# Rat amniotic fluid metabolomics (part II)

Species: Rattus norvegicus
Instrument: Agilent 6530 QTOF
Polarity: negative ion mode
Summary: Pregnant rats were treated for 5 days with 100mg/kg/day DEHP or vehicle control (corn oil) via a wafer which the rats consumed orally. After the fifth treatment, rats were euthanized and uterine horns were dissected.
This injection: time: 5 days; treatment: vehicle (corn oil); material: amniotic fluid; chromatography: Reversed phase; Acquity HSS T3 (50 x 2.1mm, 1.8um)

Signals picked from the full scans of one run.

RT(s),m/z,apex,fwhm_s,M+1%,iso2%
1230,118.928,1.1e3,68,-,-
1230,368.889,1.0e3,28,-,-
1231,134.891,3.1e3,4,-,-
1231,361.202,3.1e3,13,25,-
1231,146.933,1.2e3,7,-,-
1232,225.066,1.4e3,25,-,-
1232,257.820,1.2e3,25,-,-
1233,132.940,1.2e3,4,-,-
1234,187.874,1.0e3,25,-,-
1235,128.951,1.7e3,46,-,-
1235,269.840,1.3e3,42,-,-
1236,134.889,3.0e3,5,-,-
1238,128.949,1.4e3,6,-,-
1239,154.989,9.9e2,5,-,-
1239,134.893,3.1e3,3,-,-
1240,269.837,1.5e3,4,-,-
1240,136.894,1.4e3,6,-,-
1241,132.943,1.2e3,8,-,-
1241,92.928,1.1e3,35,-,-
1242,395.222,3.7e3,4,31,-
1243,232.915,2.2e3,521,-,-
1244,104.954,1.4e3,151,-,-
1245,134.890,3.5e3,10,-,-
1246,315.253,1.3e3,5,-,-
1247,238.076,1.9e3,5,-,-
1248,132.939,1.3e3,5,-,-
1248,235.859,1.2e3,28,-,-
1248,265.854,1.1e3,6,-,-
1249,534.284,1.9e3,4,27,-
1249,190.927,1.6e3,38,-,-
1250,257.820,1.4e3,12,-,-
1250,198.931,1.2e3,24,-,-
1250,211.917,1.1e3,71,-,-
1251,136.891,1.6e3,13,-,-
1252,248.961,2.2e3,457,-,-
1252,233.862,1.7e3,75,-,-
1253,279.867,1.5e3,52,-,-
1253,399.254,5.3e3,4,35,-
1254,255.822,1.2e3,22,-,-
1255,377.200,1.1e3,4,-,-
1255,187.875,1.1e3,16,-,-
1255,219.849,1.1e3,4,-,-
1256,269.837,1.4e3,7,-,-
1256,243.197,1.1e3,24,-,-
1256,705.327,2.2e3,4,-,-
1257,695.300,1.6e3,4,48,45
1257,586.345,1.7e3,4,43,-
1257,300.902,1.3e3,26,-,-
1258,368.890,9.9e2,79,-,-
1258,129.970,9.9e2,6,-,-
1259,265.854,1.2e3,26,-,-
1259,154.993,1.3e3,9,-,-
1260,376.226,1.8e3,14,-,-
1260,132.943,1.5e3,17,-,-
1260,219.847,1.4e3,56,-,-
1261,329.851,1.1e3,38,-,-
1262,215.870,1.5e3,48,-,-
1262,221.843,1.2e3,41,-,-
1263,315.253,1.0e3,6,-,-
1265,211.917,1.0e3,10,-,-
1265,306.918,9.6e2,67,-,-
1265,146.930,1.8e3,62,-,-
1265,279.615,1.1e3,70,-,-
1265,343.865,1.0e3,14,-,-
1266,288.619,1.2e3,23,-,-
1266,250.145,5.1e3,4,17,-
1268,269.212,3.2e3,6,22,-
1268,413.268,1.0e3,4,-,-
1269,217.864,1.1e3,8,-,-
1269,257.209,9.9e2,4,-,-
1270,440.888,1.5e3,168,-,-
1270,146.933,1.2e3,4,-,-
1271,315.254,3.6e3,4,18,-
1271,285.206,1.3e3,3,-,-
1273,581.243,1.2e3,3,-,-
1274,154.996,1.1e3,5,-,-
1274,257.212,1.1e3,41,-,-
1274,238.932,1.0e3,6,-,-
1274,233.154,1.0e3,5,-,-
1275,271.835,1.2e3,13,-,-
1275,294.886,9.8e2,24,-,-
1276,102.955,3.6e3,113,-,-
1276,761.354,1.2e3,4,50,-
1276,221.842,1.0e3,3,-,-
1278,310.930,2.9e3,385,-,-
1278,166.924,2.2e3,478,-,-
1278,136.892,2.1e3,26,-,-
1279,232.915,2.0e3,54,-,-
1279,580.286,1.8e3,4,31,-
1279,135.899,9.9e2,23,-,-
1279,502.267,3.3e3,4,-,-
1279,504.268,1.3e3,4,-,-
1280,110.976,2.7e3,299,-,-
1280,255.823,1.3e3,45,-,-
1280,225.065,1.2e3,38,-,-
1281,215.871,1.2e3,17,-,-
1282,339.214,1.5e3,5,30,-
1282,154.998,1.1e3,5,-,-
1283,372.903,1.6e3,6,-,-
1283,536.299,3.2e3,7,-,-
